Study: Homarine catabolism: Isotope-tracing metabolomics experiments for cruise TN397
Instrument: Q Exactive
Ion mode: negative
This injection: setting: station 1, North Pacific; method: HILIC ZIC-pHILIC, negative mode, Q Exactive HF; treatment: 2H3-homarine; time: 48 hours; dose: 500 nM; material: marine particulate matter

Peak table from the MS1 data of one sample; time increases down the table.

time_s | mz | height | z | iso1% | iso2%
577 | 84.0192 | 1.9e5 | - | - | -
577 | 172.0621 | 1.8e5 | - | - | -
577 | 116.0244 | 1.7e5 | - | - | -
577 | 160.0621 | 1.6e5 | - | - | -
577 | 179.0568 | 1.4e5 | - | - | -
577 | 198.0780 | 1.4e5 | - | - | -
577 | 99.0188 | 1.4e5 | - | - | -
577 | 200.0938 | 1.2e5 | - | - | -
577 | 202.0730 | 1.2e5 | - | - | -
577 | 80.0242 | 1.1e5 | - | - | -
577 | 186.0435 | 1.1e5 | - | - | -
577 | 94.0035 | 1.0e5 | - | - | -
577 | 158.0464 | 9.7e4 | - | - | -
577 | 216.0889 | 9.5e4 | - | - | -
577 | 137.0459 | 9.2e4 | - | - | -
577 | 174.0773 | 9.1e4 | - | - | -
577 | 94.0400 | 8.9e4 | - | - | -
577 | 184.0623 | 8.9e4 | - | - | -
577 | 185.0827 | 8.7e4 | - | - | -
577 | 225.0890 | 8.7e4 | - | - | -
577 | 135.0302 | 8.3e4 | - | - | -
577 | 195.0438 | 8.2e4 | - | - | -
577 | 178.0616 | 7.2e4 | - | - | -
577 | 191.0933 | 7.1e4 | - | - | -
577 | 151.0617 | 7.1e4 | - | - | -
577 | 109.0509 | 7.0e4 | - | - | -
577 | 174.0247 | 6.6e4 | - | - | -
577 | 201.0777 | 6.4e4 | - | - | -
577 | 191.0568 | 6.1e4 | - | - | -
577 | 158.0715 | 6.1e4 | - | - | -
577 | 156.0559 | 6.1e4 | - | - | -
577 | 98.0348 | 6.0e4 | - | - | -
577 | 174.0667 | 5.9e4 | - | - | -
577 | 166.0616 | 5.8e4 | - | - | -
577 | 143.0354 | 5.7e4 | - | - | -
577 | 150.0300 | 5.6e4 | - | - | -
577 | 188.0576 | 5.6e4 | - | - | -
577 | 210.0783 | 5.1e4 | - | - | -
577 | 93.0196 | 4.7e4 | - | - | -
577 | 227.0701 | 4.2e4 | - | - | -
577 | 211.0735 | 4.1e4 | - | - | -
578 | 61.0015 | 1.8e5 | - | - | -
578 | 126.9026 | 6.5e4 | - | - | -
579 | 79.0290 | 3.9e4 | - | - | -
583 | 160.0276 | 4.2e4 | - | - | -
584 | 99.0188 | 9.2e4 | - | - | -
584 | 99.9690 | 7.2e4 | - | - | -
585 | 61.0167 | 2.4e5 | - | - | -
585 | 232.9246 | 6.5e4 | - | - | -
586 | 480.9094 | 5.9e4 | - | - | -
586 | 61.0044 | 4.2e4 | - | - | -
588 | 142.9720 | 2.4e5 | - | - | -
593 | 244.0827 | 1.6e5 | - | - | -
594 | 80.9157 | 3.5e5 | - | - | -
594 | 187.0972 | 5.7e4 | - | - | -
598 | 91.0290 | 3.6e5 | - | - | -
598 | 76.9688 | 1.8e5 | - | - | -
599 | 61.0011 | 1.5e5 | - | - | -
599 | 99.0188 | 1.1e5 | - | - | -
602 | 76.9868 | 2.5e5 | - | - | -
602 | 61.0174 | 1.3e5 | - | - | -
602 | 131.0008 | 5.2e4 | - | - | -
602 | 291.0669 | 5.0e4 | - | - | -
605 | 289.0699 | 1.5e5 | - | - | -
605 | 105.0182 | 7.9e4 | - | - | -
605 | 162.0956 | 4.7e4 | - | - | -
605 | 166.0631 | 4.2e4 | - | - | -
607 | 149.0449 | 1.2e5 | - | - | -
610 | 99.0188 | 8.0e4 | - | - | -
610 | 155.0107 | 6.2e4 | - | - | -
611 | 93.0195 | 4.5e4 | - | - | -
613 | 94.9239 | 3.6e5 | - | - | -
613 | 132.9533 | 8.0e4 | - | - | -
614 | 61.0011 | 1.2e5 | - | - | -
615 | 92.0243 | 4.1e5 | - | - | -
615 | 108.0192 | 1.1e5 | - | - | -
616 | 109.0396 | 3.7e5 | - | - | -
616 | 119.0604 | 4.2e4 | - | - | -
618 | 73.0283 | 7.0e4 | - | - | -
618 | 194.8036 | 3.9e4 | - | - | -
619 | 76.9869 | 2.0e5 | - | - | -
620 | 132.9533 | 8.1e4 | - | - | -
621 | 61.0173 | 1.1e5 | - | - | -
621 | 250.0488 | 7.4e4 | - | - | -
627 | 154.0171 | 1.2e5 | - | - | -
629 | 122.0349 | 1.6e5 | - | - | -
631 | 61.0166 | 1.5e5 | - | - | -
631 | 96.9210 | 6.9e4 | - | - | -
631 | 96.9183 | 6.5e4 | - | - | -
632 | 498.3254 | 5.3e4 | - | - | -
633 | 94.9239 | 3.3e5 | - | - | -
633 | 696.6659 | 4.4e4 | - | - | -
634 | 328.4845 | 1.5e5 | - | - | -
634 | 838.6723 | 3.9e4 | - | - | -
635 | 167.0203 | 1.5e5 | - | - | -
635 | 128.9982 | 4.1e4 | - | - | -
637 | 245.0432 | 2.4e5 | - | - | -
637 | 355.9846 | 1.2e5 | - | - | -
637 | 488.4927 | 6.9e4 | - | - | -
637 | 497.6597 | 4.0e4 | - | - | -
639 | 135.0288 | 1.8e5 | - | - | -
640 | 299.9857 | 1.5e5 | - | - | -
640 | 122.0349 | 1.4e5 | - | - | -
640 | 145.0689 | 8.3e4 | - | - | -
640 | 381.4878 | 6.8e4 | - | - | -
640 | 837.0075 | 4.9e4 | - | - | -
640 | 178.9490 | 4.2e4 | - | - | -
641 | 277.0932 | 1.8e5 | 1 | 14 | -
641 | 598.4936 | 7.4e4 | - | - | -
641 | 597.4954 | 6.9e4 | - | - | -
641 | 144.9691 | 3.7e5 | - | - | -
641 | 301.9828 | 3.1e5 | - | - | -
641 | 125.9453 | 2.7e5 | - | - | -
641 | 329.4830 | 1.9e5 | - | - | -
641 | 409.9864 | 1.6e5 | - | - | -
641 | 246.9823 | 1.6e5 | - | - | -
641 | 331.4802 | 1.1e5 | - | - | -
641 | 305.9770 | 1.0e5 | - | - | -
641 | 358.9802 | 8.9e4 | - | - | -
641 | 489.4915 | 8.7e4 | - | - | -
641 | 382.4861 | 8.2e4 | - | - | -
641 | 437.4861 | 7.6e4 | - | - | -
641 | 596.4963 | 7.5e4 | - | - | -
641 | 408.9878 | 7.4e4 | - | - | -
641 | 110.9158 | 6.8e4 | - | - | -
641 | 466.9840 | 6.2e4 | - | - | -
641 | 353.9878 | 6.2e4 | - | - | -
641 | 694.6682 | 5.5e4 | - | - | -
641 | 694.0022 | 5.1e4 | - | - | -
641 | 352.9893 | 5.1e4 | - | - | -
641 | 405.9923 | 5.0e4 | - | - | -
641 | 732.0008 | 4.1e4 | - | - | -
641 | 519.9871 | 4.1e4 | - | - | -
643 | 356.9832 | 2.2e5 | - | - | -
643 | 327.4859 | 9.4e4 | - | - | -
643 | 357.9818 | 8.2e4 | - | - | -
643 | 490.4899 | 6.8e4 | - | - | -
643 | 568.9964 | 5.7e4 | - | - | -
643 | 203.0558 | 5.0e4 | - | - | -
643 | 836.6755 | 4.9e4 | - | - | -
643 | 146.9661 | 4.9e4 | - | - | -
643 | 500.3227 | 4.4e4 | - | - | -
643 | 458.9961 | 4.3e4 | - | - | -
644 | 411.9836 | 8.9e4 | - | - | -
644 | 99.0188 | 5.6e4 | - | - | -
644 | 543.4929 | 4.3e4 | - | - | -
645 | 197.9727 | 4.9e5 | - | - | -
645 | 330.4815 | 1.4e5 | - | - | -
645 | 515.9930 | 1.1e5 | - | - | -
645 | 595.4981 | 6.1e4 | - | - | -
645 | 513.9961 | 4.9e4 | - | - | -
646 | 91.9656 | 1.2e5 | - | - | -
646 | 127.9424 | 1.1e5 | - | - | -
646 | 252.9735 | 6.6e4 | - | - | -
646 | 569.9952 | 5.4e4 | - | - | -
646 | 438.4849 | 4.7e4 | - | - | -
647 | 123.9483 | 2.9e5 | - | - | -
647 | 303.9799 | 2.7e5 | - | - | -
647 | 462.9899 | 2.6e5 | 1 | 35 | 60
647 | 108.9187 | 2.1e5 | - | - | -
647 | 106.9217 | 2.0e5 | - | - | -
647 | 517.9899 | 1.3e5 | 1 | 24 | -
647 | 383.4849 | 1.0e5 | - | - | -
647 | 407.9893 | 1.0e5 | - | - | -
647 | 624.9958 | 9.4e4 | 1 | 56 | -
647 | 461.9911 | 9.3e4 | - | - | -
647 | 622.9986 | 9.0e4 | - | - | -
647 | 410.9849 | 7.7e4 | - | - | -
647 | 621.9995 | 6.8e4 | - | - | -
647 | 384.4833 | 6.6e4 | - | - | -
647 | 174.0767 | 6.5e4 | - | - | -
647 | 498.9911 | 6.1e4 | - | - | -
647 | 499.6571 | 6.0e4 | - | - | -
647 | 544.4919 | 5.8e4 | - | - | -
647 | 332.4787 | 5.5e4 | - | - | -
647 | 695.9984 | 5.4e4 | - | - | -
647 | 302.9808 | 5.4e4 | - | - | -
647 | 491.4886 | 5.4e4 | - | - | -
647 | 677.0002 | 5.3e4 | - | - | -
647 | 594.4997 | 5.3e4 | - | - | -
647 | 696.6654 | 4.4e4 | - | - | -
647 | 434.4911 | 4.3e4 | - | - | -
647 | 291.0670 | 4.3e4 | - | - | -
647 | 693.3366 | 4.2e4 | - | - | -
648 | 250.9764 | 1.7e5 | - | - | -
648 | 460.9927 | 1.7e5 | - | - | -
648 | 354.9861 | 1.7e5 | - | - | -
648 | 199.9698 | 1.1e5 | - | - | -
648 | 289.0698 | 1.0e5 | - | - | -
648 | 623.9965 | 9.1e4 | - | - | -
648 | 436.4879 | 7.8e4 | - | - | -
648 | 838.0057 | 7.1e4 | 1 | 84 | 74
648 | 836.0096 | 6.1e4 | - | - | -
648 | 516.9916 | 5.9e4 | - | - | -
648 | 695.3343 | 5.3e4 | - | - | -
648 | 837.3403 | 5.2e4 | - | - | -
648 | 599.4925 | 4.5e4 | 1 | 44 | -
648 | 514.9947 | 4.3e4 | - | - | -
648 | 542.4949 | 4.1e4 | - | - | -
649 | 435.4895 | 7.0e4 | - | - | -
